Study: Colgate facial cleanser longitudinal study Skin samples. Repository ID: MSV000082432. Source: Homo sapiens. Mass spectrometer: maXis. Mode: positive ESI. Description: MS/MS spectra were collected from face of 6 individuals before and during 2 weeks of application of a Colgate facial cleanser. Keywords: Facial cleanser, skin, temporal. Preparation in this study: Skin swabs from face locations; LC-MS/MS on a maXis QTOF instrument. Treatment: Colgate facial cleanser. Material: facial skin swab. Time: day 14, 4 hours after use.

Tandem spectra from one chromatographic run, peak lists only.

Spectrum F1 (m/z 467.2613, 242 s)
465.2431: 852
449.2798: 500
420.2338: 1000
405.2160: 636
387.2933: 500
378.2499: 500
309.1608: 613
283.1546: 511
265.1464: 693
265.1020: 602
252.1254: 443
251.1289: 500
213.1460: 909
200.1074: 704
195.0120: 704
191.0916: 511
185.0974: 432
160.0818: 750
159.0539: 443
139.0521: 761
121.0427: 773
105.0688: 852

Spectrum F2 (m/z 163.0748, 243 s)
163.0783: 1000
105.0337: 326
94.0574: 264

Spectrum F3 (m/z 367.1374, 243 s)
367.1382: 1000
365.1375: 62
361.2093: 62
350.0066: 26
349.3102: 39
319.1608: 42
313.1942: 56
263.9911: 49
252.1705: 33
242.1380: 79
240.1300: 72
235.0719: 62
213.1147: 39
206.1344: 101
199.0972: 53
187.1146: 50
173.0779: 61
143.1057: 69
129.0531: 65

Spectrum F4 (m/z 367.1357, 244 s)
365.2492: 342
365.1760: 758
365.1379: 1000
351.2220: 295
349.1501: 222
339.2128: 128
333.2005: 315
331.1804: 161
307.1880: 215
302.1419: 430
267.1314: 228
237.1441: 389
199.0893: 382
197.0956: 235
195.1021: 570
188.1579: 550
152.0967: 349
125.0707: 457

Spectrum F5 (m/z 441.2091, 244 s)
441.2026: 1000
439.3316: 91
439.2896: 85
438.1350: 79
403.1291: 91
377.2053: 113
369.2502: 110
344.2187: 74
333.2240: 66
320.2124: 146
301.1095: 74
267.1552: 95
245.1341: 110
233.1562: 123
230.1350: 127
197.0761: 183
196.0739: 95
194.1125: 115
165.0871: 123
131.0765: 104
121.0614: 100
103.0377: 134

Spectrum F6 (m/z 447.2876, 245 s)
447.2892: 1000
445.2230: 89
411.2326: 33
409.2679: 49
393.2318: 73
375.1645: 53
367.1115: 29
358.9796: 44
297.0633: 78
263.1608: 69
263.0916: 105
243.1227: 102
239.1499: 83
237.0697: 86
233.0701: 64
215.1792: 70
215.1272: 38
177.0488: 69
161.0950: 103
151.0710: 87
125.0615: 98
89.0571: 91

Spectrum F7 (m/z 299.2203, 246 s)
299.2163: 1000
297.2925: 250
297.2378: 176
270.0829: 141
258.2475: 133
257.2484: 793
257.0050: 105
241.0955: 148
239.2524: 340
239.1202: 230
227.1282: 207
226.0636: 312
225.1437: 207
176.0379: 262
158.9740: 207
153.0845: 476
151.1097: 191
139.0747: 410
127.1072: 219
105.0335: 281
100.0837: 348
95.0774: 277

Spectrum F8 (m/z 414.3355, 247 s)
414.3398: 1000
411.1288: 37
379.2490: 60
369.1726: 45
367.2108: 59
340.2443: 28
313.1964: 27
244.1424: 41
230.1704: 95
208.0640: 68
197.9989: 60
193.1882: 49
191.0749: 96
171.1378: 82
163.0678: 61
160.0654: 94
127.0722: 69

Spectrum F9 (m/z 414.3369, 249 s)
414.3352: 1000
397.2628: 60
387.0744: 75
379.2546: 75
375.2060: 71
369.1943: 143
366.1330: 71
354.0988: 81
337.2270: 84
333.1391: 146
325.1046: 43
308.2805: 49
303.2806: 29
301.0183: 49
296.2104: 89
293.1127: 69
251.1062: 138
240.0957: 57
189.1142: 104
185.1559: 112
147.0668: 84
120.0542: 77

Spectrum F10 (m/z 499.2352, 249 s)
496.3167: 242
400.1423: 171
387.2176: 221
296.1659: 181
289.0666: 201
287.1562: 171
287.0857: 282
284.1638: 252
261.1127: 1000
251.1860: 195
214.0983: 201
210.0821: 185
197.1532: 269
184.0763: 205
177.1117: 302
168.1054: 299
157.1003: 232
147.0645: 185
133.0839: 218
133.0654: 188
104.0420: 205
102.0709: 272

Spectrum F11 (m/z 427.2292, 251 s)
427.2338: 1000
425.2948: 281
425.2567: 470
395.2372: 276
387.1960: 254
386.1791: 205
324.1216: 200
307.1573: 211
291.2098: 259
272.1933: 184
260.1617: 189
247.1527: 189
229.0499: 205
209.1562: 330
203.0539: 259
193.1276: 389
191.0338: 378
181.0520: 303
167.0715: 189
166.0858: 297
139.1107: 243
107.0873: 351

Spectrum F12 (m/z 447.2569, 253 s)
447.2556: 1000
445.2774: 116
429.2732: 45
393.2551: 119
388.2123: 80
359.1449: 83
336.1423: 83
331.1487: 88
325.1059: 58
250.0809: 88
238.0748: 49
236.0055: 67
213.0102: 83
206.0847: 67
185.0822: 113
181.0484: 23
125.0946: 120

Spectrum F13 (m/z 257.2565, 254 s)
240.1790: 88
239.1939: 64
238.2267: 140
229.0500: 31
220.2143: 108
214.2088: 59
213.8788: 28
213.2085: 91
212.2038: 1000
205.1566: 59
202.0551: 29
143.1192: 82
123.0849: 87

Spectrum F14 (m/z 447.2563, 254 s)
447.2527: 1000
445.2819: 175
445.2549: 179
445.2170: 119
429.2511: 190
414.2332: 187
391.1075: 123
390.1909: 183
389.1677: 202
385.1994: 146
337.2012: 146
327.1542: 179
292.1338: 190
235.0900: 153
231.1361: 108
206.0883: 168
201.1490: 134
197.1378: 239
189.1055: 239
151.1086: 246
147.1090: 194
141.1629: 265

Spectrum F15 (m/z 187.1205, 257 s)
187.1223: 1000
170.0821: 120
164.1138: 140

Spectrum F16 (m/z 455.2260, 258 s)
455.2301: 1000
453.2709: 41
439.2308: 49
435.2418: 41
410.2310: 41
395.1845: 47
358.1458: 41
343.1932: 42
339.2214: 45
319.2351: 38
282.1380: 41
265.1513: 52
241.2249: 56
239.1307: 107
229.1471: 40
227.0657: 49
215.1840: 41
211.0939: 39
169.0895: 50
151.0379: 46
99.0770: 61
99.0492: 57

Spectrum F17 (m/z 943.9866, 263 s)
943.9949: 1000
838.4465: 210
720.2982: 235
669.3073: 255
631.3210: 171
520.3293: 187
519.1756: 232
504.1786: 171
483.2516: 168
358.2196: 232
353.1844: 200
349.1110: 177
315.1953: 171
311.1303: 171
274.1021: 210
271.1722: 184
251.0896: 168
245.1465: 187
237.0989: 200
191.0711: 219
185.1108: 171
151.0759: 213

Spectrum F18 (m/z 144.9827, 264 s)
144.9836: 1000
121.9679: 789
104.0001: 37

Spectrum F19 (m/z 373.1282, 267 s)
373.1324: 1000
367.1639: 72
357.2445: 106
353.2335: 80
351.1391: 90
343.0898: 121
339.1013: 69
329.0990: 78
328.0985: 123
326.0473: 65
315.0867: 93
312.9493: 83
312.1036: 62
311.1159: 75
296.1938: 106
261.2064: 65
230.1553: 64
229.1470: 141
215.0853: 62
177.1291: 65
167.0791: 88
149.0988: 104

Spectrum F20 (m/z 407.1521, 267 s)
407.1535: 1000
405.2166: 49
384.1685: 86
373.2777: 97
371.2416: 57
361.2148: 77
345.2161: 82
335.2057: 126
295.2587: 108
257.2417: 62
257.2164: 33
249.1175: 126
227.2201: 157
199.1054: 135
164.1036: 104

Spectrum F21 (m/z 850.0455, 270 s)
850.0399: 425
810.0017: 44
809.0025: 283
808.0006: 1000
675.9935: 218
655.9667: 62
543.9502: 50
523.9730: 51
482.1827: 45
431.9318: 46
333.1327: 42
319.9332: 81
249.9100: 45
245.9356: 41
236.1039: 40
234.9683: 38
209.1215: 38
193.1582: 40
165.1293: 45
164.0494: 60
157.1033: 40
155.9842: 47

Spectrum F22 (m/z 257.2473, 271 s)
257.2434: 1000
255.0940: 94
135.1151: 204
103.0700: 154

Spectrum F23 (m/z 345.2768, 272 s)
227.2157: 133
226.2141: 1000

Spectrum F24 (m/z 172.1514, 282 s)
172.1478: 139
170.1543: 113
168.1361: 234
168.0719: 88
156.1326: 155
154.1214: 273
142.1210: 250
140.1055: 59
128.1052: 1000
114.0882: 219
101.0811: 255

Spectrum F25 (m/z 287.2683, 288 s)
285.2778: 167
270.2469: 133
270.2090: 152
269.2104: 131
269.1434: 110
268.2203: 102
246.0829: 162
229.1781: 144
227.2254: 94
226.2179: 1000
213.1659: 89
190.1142: 131
97.1108: 165
88.0735: 180

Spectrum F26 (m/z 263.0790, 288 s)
263.0813: 1000
247.2110: 92
235.0844: 154
220.0870: 125
208.0939: 78

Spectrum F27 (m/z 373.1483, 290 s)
371.2781: 75
371.1564: 157
350.1269: 312
345.1392: 547
331.7821: 43
330.0944: 167
328.1215: 49
327.1160: 1000
311.2687: 154
309.1022: 89
301.2236: 187
292.2051: 148
289.2295: 197
255.2119: 125
199.1301: 203
190.9543: 305
188.1192: 115
170.1088: 239
149.0605: 180
143.0929: 197
136.9196: 187

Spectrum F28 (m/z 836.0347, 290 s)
836.0331: 1000
833.4374: 189
810.0282: 154
809.0270: 280
808.0191: 465
807.9860: 457
675.9899: 351
656.9994: 212
655.9861: 189
442.5155: 182
350.1286: 154
339.9343: 157
337.9347: 182
297.1087: 177
291.1289: 207
215.1588: 174
195.9562: 169
172.9414: 157
154.9271: 199
147.1129: 157
118.0958: 192
99.0427: 182

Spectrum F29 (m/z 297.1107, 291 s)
297.1129: 1000
295.2391: 79
279.1854: 212
278.2323: 130
277.2067: 138
275.2326: 135
258.2560: 61
257.2339: 193
256.2236: 130
245.2180: 126
232.2160: 114
195.1131: 145
178.1699: 329
177.1684: 319
173.2105: 42
173.1658: 49
173.1449: 33
142.9366: 172
139.0490: 135
108.0886: 96
93.0719: 133
81.0660: 145

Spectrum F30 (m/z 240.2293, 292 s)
240.2329: 1000
221.1832: 70
124.1213: 170
95.0844: 195
83.0803: 111

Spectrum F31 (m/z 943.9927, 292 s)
944.0024: 1000
942.4252: 141
696.4315: 124
695.3859: 127
687.3987: 118
511.2309: 127
463.2473: 138
398.1313: 130
393.2254: 127
339.1512: 138
323.1730: 147
317.2061: 141
305.1961: 118
262.0897: 190
237.1478: 176
235.1283: 158
219.1343: 147
193.0826: 182
151.0743: 138
133.0803: 167
111.0820: 208
81.0310: 173

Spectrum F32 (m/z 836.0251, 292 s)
807.9990: 1000
675.9953: 250
655.9899: 188
425.0836: 337
407.3023: 222
370.9296: 188
357.9586: 184
327.1150: 590
315.1896: 188
297.1210: 309
297.1083: 201
291.0903: 177
288.9286: 226
273.9955: 271
250.9143: 184
243.9358: 181
236.9599: 184
229.1234: 250
221.1190: 174
190.9506: 264
171.1409: 205
123.0789: 184

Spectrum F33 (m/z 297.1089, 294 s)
297.1092: 1000
295.2201: 75
295.1968: 147
279.2374: 134
278.2147: 104
257.2398: 508
255.2342: 420
239.2379: 234
237.1846: 160
217.1951: 238
217.0977: 231
174.1335: 121
163.1179: 186
137.0648: 166
122.1025: 143
109.0635: 280
104.9602: 260

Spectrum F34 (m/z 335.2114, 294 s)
335.2149: 106
329.1109: 79
317.2592: 68
298.2152: 106
297.2529: 75
283.1844: 81
275.2006: 124
217.1649: 124
172.1413: 174
171.1383: 1000
161.1305: 97
139.1131: 97
127.1502: 27
109.0283: 149

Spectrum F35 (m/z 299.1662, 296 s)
299.1672: 468
280.1789: 91
279.2354: 107
275.2605: 120
257.2530: 233
240.2329: 1000
239.2422: 80
234.1905: 123
233.2289: 142
187.1500: 102
167.1765: 174
104.9606: 166
99.0406: 171

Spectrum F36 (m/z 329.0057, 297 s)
329.0100: 155
327.1950: 85
327.0118: 54
312.2580: 61
312.2126: 53
292.2054: 74
286.2836: 59
257.1527: 51
254.9987: 64
252.9938: 575
252.0054: 77
251.2006: 62
251.0012: 704
221.1904: 59
211.1238: 71
183.1754: 58
176.9913: 272
174.9896: 640
163.0712: 94
151.0679: 53
149.1291: 56
98.9828: 1000

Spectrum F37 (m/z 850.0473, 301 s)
850.0535: 316
809.0202: 154
808.0083: 1000
696.0144: 20
676.9828: 29
675.9794: 111
655.9937: 32
635.9689: 21
563.9736: 46
543.9594: 62
531.3535: 25
492.9758: 20
480.0264: 24
431.9442: 29
360.9394: 23
319.9305: 27
300.1734: 25
299.9249: 24
299.1685: 190
245.9386: 22
228.9100: 26
175.9887: 26

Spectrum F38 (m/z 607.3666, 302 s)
607.3712: 1000
572.3015: 65
571.3287: 56
571.2922: 44
548.3020: 50
447.2712: 43
421.2213: 38
415.2422: 38
403.2913: 47
393.1942: 40
351.1853: 48
323.2635: 42
315.1999: 50
297.1788: 48
283.2246: 188
254.2139: 44
187.1417: 42
183.1040: 35
127.0717: 40
107.0669: 51
99.0770: 45
98.0981: 44

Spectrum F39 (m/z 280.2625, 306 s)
280.2657: 1000
278.2535: 172
263.2441: 92
263.1992: 27
263.1284: 30
261.2332: 74
260.2508: 87
252.2517: 27
251.2599: 54
250.2504: 107
248.2432: 56
235.2173: 36
219.2004: 46
207.1694: 27
192.0703: 39
181.0838: 48
115.0729: 47
93.0720: 79

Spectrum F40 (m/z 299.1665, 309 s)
299.1704: 1000
279.1306: 55
275.2567: 219
272.1700: 130
257.2466: 277
254.2419: 125
249.8388: 191
241.1590: 175
240.2275: 139
239.2353: 219
205.0815: 130
163.1424: 102
155.1406: 105
154.1710: 150
129.0906: 177
79.0533: 108

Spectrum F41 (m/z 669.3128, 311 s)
669.3189: 1000
591.3972: 94
591.3509: 72
590.3748: 74
589.3623: 187
573.3508: 74
572.3550: 411
571.3503: 903
491.3450: 123
490.3404: 136
489.3430: 775
333.1791: 78
330.2616: 162
328.2468: 92
327.2377: 63
283.2290: 87
279.1243: 75
266.1251: 64
207.1213: 71
203.1423: 82
165.0925: 63
131.0671: 118

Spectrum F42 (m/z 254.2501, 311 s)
254.2495: 1000
238.1579: 155
237.2240: 130
237.1894: 82
235.1896: 135
235.1630: 73
235.1066: 76
219.2147: 99
195.1743: 50
171.1276: 99
127.0738: 146
113.0899: 66
111.1153: 66
109.1050: 144
93.0687: 151

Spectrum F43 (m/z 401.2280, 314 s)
381.2090: 444
369.2501: 102
344.1502: 482
334.1492: 139
298.2776: 518
286.0597: 546
279.0995: 667
255.1605: 139
228.1684: 880
202.1057: 491
201.1027: 1000
187.0289: 454
176.0932: 898
175.1120: 518
140.0576: 167
119.1081: 167
111.0408: 528
107.0736: 611

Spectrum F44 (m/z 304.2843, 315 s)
304.2805: 1000
287.2714: 56
286.2655: 132
285.2130: 72
268.2780: 96
256.2634: 51
235.1399: 53
193.0896: 55
179.0781: 73
179.0596: 99
125.1267: 172
113.1283: 53
111.1222: 69
97.0990: 148
83.0839: 85

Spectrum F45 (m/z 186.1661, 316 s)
186.1642: 327
184.1669: 248
171.1538: 135
170.1553: 370
168.1373: 96
161.1312: 99
157.1468: 111
156.1397: 274
143.1290: 118
142.1270: 445
129.1106: 166
128.1075: 1000
101.0766: 168
100.0754: 291

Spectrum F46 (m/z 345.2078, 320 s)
345.2109: 827
343.3012: 249
343.1926: 164
328.2274: 136
328.1938: 306
327.2538: 195
327.1989: 983
289.1866: 68
241.2352: 215
240.2355: 1000
236.1272: 45
235.1960: 167
235.1389: 119
226.2136: 130
221.1183: 99
203.1125: 105
189.0336: 159
106.0445: 195
99.1113: 161
85.0981: 159

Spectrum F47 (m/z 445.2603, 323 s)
398.1861: 28
397.1919: 21
391.2408: 24
385.2236: 43
379.1862: 40
374.1517: 21
349.2885: 21
307.2728: 44
306.2711: 125
305.2699: 1000
305.1470: 22
297.2037: 27
243.1908: 21
231.0520: 31
201.1517: 23
195.1228: 47
151.8642: 21
151.0961: 175
89.0572: 23

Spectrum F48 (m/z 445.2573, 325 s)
443.2685: 30
385.2315: 29
369.1653: 24
367.3342: 28
365.2998: 31
352.1570: 36
349.3007: 73
307.2792: 38
306.2726: 183
305.2684: 1000
243.2327: 37
240.2280: 23
231.0603: 23
227.1205: 25
189.1695: 24
177.1358: 32
169.1223: 29
152.1079: 28
151.0971: 151
137.1010: 31
134.0848: 25
89.0586: 27

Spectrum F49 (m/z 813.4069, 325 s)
735.4650: 33
734.4570: 128
733.4498: 273
729.9525: 22
447.2249: 21
432.1934: 31
431.1862: 58
430.2924: 23
430.1916: 194
429.1886: 1000
408.2076: 48
407.2088: 49
329.2529: 57
328.2531: 96
327.2494: 443
326.1590: 23

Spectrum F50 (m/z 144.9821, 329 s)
144.9798: 929
122.9642: 203
122.0308: 49
121.9666: 1000
103.9558: 207

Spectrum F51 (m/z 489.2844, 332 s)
429.2589: 30
410.3473: 156
407.3375: 26
394.3248: 26
393.3242: 95
350.2996: 205
349.2940: 1000
243.2320: 46
239.1526: 26
195.1238: 68
177.1103: 43
133.0871: 75
107.0664: 23

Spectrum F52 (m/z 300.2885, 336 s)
300.2860: 1000
282.2760: 299
282.2444: 141
268.2556: 139
265.2199: 77
264.2679: 60
263.2312: 111
257.2375: 188
254.2169: 96
252.2639: 121
252.2030: 105
242.2491: 130
238.2315: 102
226.2189: 284
221.1248: 60
207.1711: 34
120.0891: 153
114.1234: 87

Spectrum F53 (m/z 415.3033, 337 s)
415.3081: 1000
413.2641: 88
410.1853: 20
399.2151: 55
389.1714: 85
371.1653: 114
370.1681: 99
369.1675: 51
325.2632: 63
311.2386: 63
282.1199: 51
268.2190: 80
223.1396: 60
213.1740: 85
189.1630: 57
177.7909: 60
173.1354: 65

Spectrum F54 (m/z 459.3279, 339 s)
443.3417: 234
439.3002: 305
433.2663: 253
387.1821: 481
382.2879: 195
357.1678: 312
340.2825: 617
339.1665: 227
326.3058: 533
296.2904: 338
287.2079: 344
251.1558: 214
211.1000: 305
210.1770: 175
199.1709: 1000
190.9531: 526
172.9406: 351
151.1106: 558
133.0865: 967
107.0811: 299
97.0626: 383
89.0567: 422

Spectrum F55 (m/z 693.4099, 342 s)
693.4019: 503
615.4677: 69
614.4544: 466
613.4509: 1000
421.2297: 64
407.1324: 46
397.2304: 50
389.1251: 49
379.1901: 55
375.2556: 50
341.2723: 124
310.1818: 53
305.1834: 61
282.2764: 73
257.0585: 54
243.2369: 144
221.1333: 123
200.2048: 64
178.1103: 54
177.1112: 76
133.0864: 100
85.0997: 64

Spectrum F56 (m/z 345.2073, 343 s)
343.2871: 131
329.2038: 151
327.1892: 221
325.2586: 188
323.2216: 171
305.2096: 443
267.2199: 174
263.1805: 215
261.1535: 124
254.1976: 161
249.1505: 128
241.2266: 312
240.2306: 1000
237.2199: 104
212.2374: 114
193.0858: 134
171.0646: 101
165.0577: 104
163.0784: 225
159.0089: 107
135.1214: 185
133.1042: 225

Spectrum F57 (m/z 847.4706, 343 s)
809.0123: 134
808.0067: 1000
769.5244: 69
768.5197: 221
767.5153: 590
763.5672: 44
695.9789: 23
676.9901: 32
675.9856: 118
655.9769: 34
563.9672: 47
544.0012: 22
543.9593: 62
523.9581: 35
451.9532: 34
429.9586: 25
411.9539: 28
359.9479: 23
339.9413: 30
299.9317: 25
247.9442: 23
236.9651: 26

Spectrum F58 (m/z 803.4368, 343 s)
801.4868: 90
745.5358: 90
742.3981: 52
725.5045: 158
724.4860: 301
723.4860: 1000
721.5085: 48
718.5202: 115
659.9297: 52
487.2321: 61
473.2960: 48
465.2329: 55
453.2299: 44
444.2063: 48
405.2256: 52
341.2629: 140
287.0878: 73
269.1639: 73
265.2106: 47
199.1735: 113
199.1435: 73
183.1479: 85

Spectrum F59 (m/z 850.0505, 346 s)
850.0493: 320
810.0045: 30
809.0054: 124
808.0004: 1000
767.5136: 66
675.9766: 151
655.9800: 36
635.9548: 27
563.9626: 27
543.9562: 46
451.9508: 33
411.9463: 25
385.3030: 45
337.9445: 26
319.9364: 43
299.9222: 38
271.9399: 27
248.9166: 57
246.9236: 37
245.9340: 44
236.9647: 25
227.9165: 32

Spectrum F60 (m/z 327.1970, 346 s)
327.1935: 1000
325.2146: 228
304.2663: 274
285.2811: 98
250.9960: 79
212.0173: 209
199.0421: 298
184.1685: 312
183.2084: 186
174.9849: 302
100.0806: 391
91.0538: 637

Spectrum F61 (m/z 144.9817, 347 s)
144.9838: 726
131.9576: 201
121.9638: 1000

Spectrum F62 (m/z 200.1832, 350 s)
200.1826: 205
198.1809: 140
196.1637: 172
187.1035: 145
182.1535: 331
170.1524: 333
168.1461: 149
163.1497: 107
156.1415: 485
154.1193: 147
143.1286: 128
142.1185: 457
140.1451: 145
137.9659: 93
132.1024: 179
128.1057: 1000
114.0895: 189
107.0860: 114
100.0736: 210
96.0851: 163
94.0728: 154
85.0981: 128

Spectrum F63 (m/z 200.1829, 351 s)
200.1854: 882
198.1881: 342
182.1573: 231
159.1215: 182
154.1254: 359
142.1209: 633
129.1142: 206
128.1085: 1000
121.0985: 128
114.0928: 662
107.0823: 288
97.1033: 189
97.0621: 224
